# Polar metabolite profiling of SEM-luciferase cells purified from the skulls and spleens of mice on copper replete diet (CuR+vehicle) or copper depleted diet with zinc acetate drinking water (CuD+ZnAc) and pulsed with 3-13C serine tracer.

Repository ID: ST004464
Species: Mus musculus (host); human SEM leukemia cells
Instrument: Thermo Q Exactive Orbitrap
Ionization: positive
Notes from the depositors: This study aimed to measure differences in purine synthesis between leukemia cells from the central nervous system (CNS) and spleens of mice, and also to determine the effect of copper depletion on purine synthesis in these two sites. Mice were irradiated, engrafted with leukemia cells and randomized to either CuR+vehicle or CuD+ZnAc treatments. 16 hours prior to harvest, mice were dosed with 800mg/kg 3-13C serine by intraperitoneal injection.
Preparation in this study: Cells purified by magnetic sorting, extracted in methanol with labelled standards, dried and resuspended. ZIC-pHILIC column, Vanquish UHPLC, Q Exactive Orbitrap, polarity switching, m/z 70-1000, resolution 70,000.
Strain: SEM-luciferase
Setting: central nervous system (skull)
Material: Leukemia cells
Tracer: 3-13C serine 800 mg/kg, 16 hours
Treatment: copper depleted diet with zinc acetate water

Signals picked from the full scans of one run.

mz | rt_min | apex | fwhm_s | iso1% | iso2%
413.370 | 8.00 | 2.0e5 | 7 | - | -
101.115 | 8.00 | 1.9e5 | 6 | - | -
168.065 | 8.00 | 1.8e5 | 8 | - | -
333.088 | 8.02 | 7.9e5 | 9 | - | -
97.028 | 8.02 | 6.7e5 | 11 | - | -
438.353 | 8.02 | 4.0e5 | 17 | - | -
444.306 | 8.02 | 3.7e5 | 22 | - | -
517.087 | 8.02 | 3.7e5 | 6 | - | -
526.398 | 8.02 | 3.4e5 | 15 | - | -
269.099 | 8.02 | 2.7e5 | 10 | - | -
366.120 | 8.02 | 2.4e5 | 10 | - | -
142.086 | 8.02 | 1.8e5 | 7 | - | -
620.047 | 8.04 | 1.1e6 | 6 | - | -
253.098 | 8.04 | 8.6e5 | 41 | - | -
805.132 | 8.04 | 8.1e5 | 6 | - | -
146.092 | 8.04 | 7.4e5 | 15 | - | -
820.117 | 8.04 | 6.4e5 | 5 | - | -
480.053 | 8.04 | 6.3e5 | 7 | - | -
377.184 | 8.04 | 4.9e5 | 22 | - | -
176.139 | 8.04 | 4.4e5 | 15 | - | -
437.067 | 8.04 | 3.2e5 | 8 | - | -
247.088 | 8.04 | 3.1e5 | 9 | - | -
501.112 | 8.04 | 2.8e5 | 7 | - | -
468.360 | 8.04 | 1.9e5 | 6 | - | -
686.065 | 8.06 | 1.3e6 | 8 | 31 | -
171.185 | 8.06 | 9.6e5 | 27 | - | -
105.104 | 8.06 | 9.5e5 | 34 | - | -
169.058 | 8.06 | 8.1e5 | 9 | - | -
106.086 | 8.06 | 6.2e5 | 40 | - | -
419.293 | 8.06 | 4.7e5 | 48 | - | -
930.151 | 8.06 | 3.3e5 | 5 | - | -
152.047 | 8.06 | 3.3e5 | 11 | - | -
112.086 | 8.06 | 3.2e5 | 10 | - | -
137.045 | 8.06 | 3.1e5 | 18 | - | -
473.056 | 8.08 | 1.2e6 | 9 | - | -
428.011 | 8.08 | 3.1e5 | 9 | - | -
465.070 | 8.10 | 1.5e6 | 10 | - | -
848.100 | 8.10 | 1.3e6 | 9 | - | -
590.079 | 8.10 | 1.1e6 | 8 | - | -
647.100 | 8.10 | 5.1e5 | 5 | - | -
138.068 | 8.10 | 3.2e5 | 9 | - | -
110.027 | 8.12 | 1.5e6 | 16 | - | -
73.790 | 8.12 | 1.4e6 | 16 | - | -
833.116 | 8.12 | 1.3e6 | 8 | 33 | 29
522.087 | 8.12 | 1.3e6 | 7 | - | -
73.789 | 8.12 | 1.1e6 | 16 | - | -
495.080 | 8.12 | 6.9e5 | 11 | - | -
104.078 | 8.12 | 6.4e5 | 18 | - | -
245.074 | 8.12 | 5.6e5 | 15 | - | -
715.094 | 8.12 | 4.6e5 | 5 | - | -
73.901 | 8.12 | 4.3e5 | 16 | - | -
620.091 | 8.12 | 3.9e5 | 8 | - | -
73.900 | 8.12 | 3.6e5 | 15 | - | -
281.130 | 8.12 | 3.0e5 | 21 | - | -
117.102 | 8.12 | 2.6e5 | 21 | - | -
667.091 | 8.14 | 1.3e6 | 13 | - | -
648.028 | 8.14 | 8.0e5 | 14 | - | -
542.034 | 8.14 | 7.2e5 | 17 | - | -
710.094 | 8.14 | 6.4e5 | 14 | - | -
163.977 | 8.14 | 6.4e5 | 21 | - | -
699.544 | 8.14 | 6.1e5 | 8 | 66 | -
958.135 | 8.14 | 6.0e5 | 10 | - | -
185.058 | 8.14 | 5.9e5 | 15 | - | -
620.403 | 8.14 | 5.4e5 | 32 | - | -
523.070 | 8.14 | 4.7e5 | 6 | - | -
973.119 | 8.14 | 4.4e5 | 7 | - | -
133.060 | 8.14 | 3.7e5 | 15 | - | -
292.104 | 8.14 | 3.2e5 | 7 | - | -
252.029 | 8.16 | 9.7e5 | 17 | - | -
351.041 | 8.16 | 8.6e5 | 18 | - | -
957.610 | 8.16 | 7.8e5 | 7 | - | -
826.061 | 8.16 | 7.5e5 | 8 | - | -
927.100 | 8.16 | 5.4e5 | 14 | - | -
413.984 | 8.16 | 4.9e5 | 18 | - | -
521.961 | 8.16 | 4.9e5 | 23 | - | -
656.556 | 8.16 | 4.3e5 | 13 | - | -
182.164 | 8.16 | 4.2e5 | 23 | - | -
83.453 | 8.16 | 3.1e5 | 7 | - | -
149.007 | 8.16 | 2.9e5 | 19 | - | -
880.077 | 8.16 | 2.6e5 | 8 | - | -
697.067 | 8.17 | 1.6e6 | 7 | 57 | -
449.025 | 8.17 | 1.5e6 | 21 | - | -
104.110 | 8.17 | 1.5e6 | 13 | - | -
768.090 | 8.17 | 1.3e6 | 10 | 57 | -
656.055 | 8.17 | 1.1e6 | 8 | - | -
626.548 | 8.17 | 1.1e6 | 10 | - | -
393.058 | 8.17 | 9.7e5 | 14 | 41 | -
958.610 | 8.17 | 9.6e5 | 7 | - | -
895.600 | 8.17 | 8.8e5 | 9 | 134 | -
521.552 | 8.17 | 7.5e5 | 7 | - | -
819.107 | 8.17 | 7.4e5 | 13 | - | -
851.610 | 8.17 | 6.5e5 | 9 | - | -
149.082 | 8.17 | 5.8e5 | 11 | - | -
638.036 | 8.17 | 5.7e5 | 6 | - | -
149.999 | 8.17 | 5.7e5 | 24 | - | -
893.107 | 8.17 | 5.3e5 | 8 | - | -
584.084 | 8.17 | 5.3e5 | 23 | - | -
762.054 | 8.17 | 5.0e5 | 9 | - | -
457.550 | 8.17 | 4.6e5 | 6 | - | -
690.053 | 8.17 | 4.6e5 | 6 | - | -
763.053 | 8.17 | 4.6e5 | 7 | - | -
593.547 | 8.17 | 4.6e5 | 11 | - | -
130.009 | 8.17 | 4.4e5 | 22 | - | -
646.974 | 8.17 | 4.0e5 | 22 | - | -
83.454 | 8.17 | 3.5e5 | 8 | - | -
210.059 | 8.17 | 2.7e5 | 22 | - | -
802.081 | 8.19 | 1.5e6 | 11 | 35 | 37
944.128 | 8.19 | 1.2e6 | 11 | 40 | 43
637.037 | 8.19 | 1.1e6 | 8 | 42 | -
574.530 | 8.19 | 9.2e5 | 8 | - | -
147.028 | 8.19 | 8.8e5 | 22 | - | -
822.083 | 8.19 | 8.2e5 | 6 | - | -
169.044 | 8.19 | 7.7e5 | 16 | - | -
709.100 | 8.19 | 6.4e5 | 18 | - | -
635.061 | 8.19 | 6.0e5 | 9 | - | -
80.964 | 8.19 | 4.9e5 | 14 | - | -
700.045 | 8.19 | 4.6e5 | 7 | 88 | -
384.130 | 8.19 | 4.4e5 | 9 | - | -
560.045 | 8.19 | 4.2e5 | 17 | - | -
822.585 | 8.19 | 3.7e5 | 6 | - | -
771.991 | 8.19 | 3.3e5 | 10 | - | -
258.088 | 8.19 | 2.8e5 | 14 | - | -
190.118 | 8.21 | 1.4e6 | 19 | - | -
332.548 | 8.21 | 1.1e6 | 18 | - | -
538.987 | 8.21 | 9.3e5 | 16 | - | -
643.073 | 8.21 | 8.1e5 | 10 | - | -
759.576 | 8.21 | 8.1e5 | 8 | - | -
168.051 | 8.21 | 7.0e5 | 16 | - | -
698.566 | 8.21 | 5.2e5 | 6 | - | -
130.088 | 8.21 | 4.6e5 | 13 | - | -
120.080 | 8.21 | 3.7e5 | 18 | - | -
132.056 | 8.21 | 3.5e5 | 17 | - | -
564.537 | 8.21 | 2.8e5 | 6 | - | -
824.063 | 8.23 | 1.4e6 | 16 | 43 | -
126.059 | 8.23 | 1.2e6 | 15 | - | -
521.051 | 8.23 | 9.7e5 | 11 | - | -
126.029 | 8.23 | 9.4e5 | 18 | - | -
427.043 | 8.23 | 7.5e5 | 21 | - | -
627.546 | 8.23 | 7.0e5 | 8 | - | -
677.064 | 8.23 | 6.2e5 | 14 | - | -
768.591 | 8.23 | 4.7e5 | 8 | - | -
130.040 | 8.23 | 3.5e5 | 13 | - | -
437.067 | 8.23 | 2.5e5 | 17 | - | -
131.055 | 8.23 | 2.0e5 | 9 | - | -
130.044 | 8.25 | 1.6e6 | 15 | - | -
333.051 | 8.25 | 1.2e6 | 40 | - | -
125.984 | 8.25 | 9.4e5 | 9 | - | -
232.077 | 8.25 | 9.3e5 | 13 | - | -
229.114 | 8.25 | 7.3e5 | 16 | - | -
268.077 | 8.25 | 6.8e5 | 32 | - | -
298.085 | 8.25 | 3.2e5 | 8 | - | -
220.078 | 8.27 | 1.4e6 | 11 | - | -
95.012 | 8.27 | 8.2e5 | 21 | - | -
110.007 | 8.27 | 4.1e5 | 11 | - | -
137.045 | 8.27 | 3.9e5 | 18 | - | -
476.041 | 8.27 | 3.7e5 | 8 | - | -
612.074 | 8.27 | 3.6e5 | 8 | - | -
261.137 | 8.29 | 1.3e6 | 9 | - | -
104.101 | 8.29 | 9.9e5 | 9 | - | -
126.007 | 8.29 | 4.4e5 | 13 | - | -
189.030 | 8.29 | 3.7e5 | 26 | - | -
389.159 | 8.29 | 3.2e5 | 10 | - | -
126.038 | 8.29 | 3.1e5 | 10 | - | -
177.123 | 8.29 | 2.7e5 | 14 | - | -
130.045 | 8.31 | 1.4e6 | 22 | - | -
487.063 | 8.31 | 5.7e5 | 10 | - | -
424.563 | 8.31 | 5.7e5 | 11 | - | -
339.329 | 8.31 | 4.8e5 | 19 | - | -
229.195 | 8.31 | 3.9e5 | 8 | - | -
598.100 | 8.31 | 3.0e5 | 8 | - | -
141.999 | 8.31 | 2.6e5 | 8 | - | -
130.045 | 8.33 | 1.1e6 | 5 | - | -
146.980 | 8.33 | 1.0e6 | 25 | - | -
173.091 | 8.33 | 6.0e5 | 23 | - | -
549.566 | 8.33 | 4.9e5 | 8 | - | -
113.023 | 8.33 | 4.3e5 | 23 | - | -
507.032 | 8.33 | 3.8e5 | 9 | - | -
362.044 | 8.33 | 3.4e5 | 11 | - | -
111.007 | 8.33 | 2.9e5 | 13 | - | -
94.062 | 8.33 | 2.6e5 | 14 | - | -
344.050 | 8.35 | 9.7e5 | 14 | - | -
198.052 | 8.35 | 8.0e5 | 11 | - | -
723.116 | 8.35 | 5.0e5 | 10 | - | -
235.630 | 8.35 | 4.5e5 | 10 | - | -
274.096 | 8.35 | 3.7e5 | 18 | - | -
276.062 | 8.35 | 3.4e5 | 15 | - | -
338.071 | 8.35 | 2.7e5 | 9 | - | -
147.063 | 8.35 | 2.5e5 | 8 | - | -
333.089 | 8.37 | 7.1e5 | 15 | - | -
178.042 | 8.37 | 7.0e5 | 24 | - | -
301.103 | 8.37 | 6.3e5 | 9 | - | -
244.159 | 8.37 | 3.7e5 | 19 | - | -
136.039 | 8.37 | 3.5e5 | 18 | - | -
625.049 | 8.37 | 2.7e5 | 11 | - | -
129.018 | 8.38 | 9.1e5 | 22 | - | -
249.102 | 8.38 | 5.9e5 | 29 | - | -
360.133 | 8.38 | 5.9e5 | 16 | - | -
354.113 | 8.38 | 4.9e5 | 14 | - | -
337.065 | 8.38 | 3.8e5 | 7 | - | -
156.073 | 8.38 | 2.9e5 | 9 | - | -
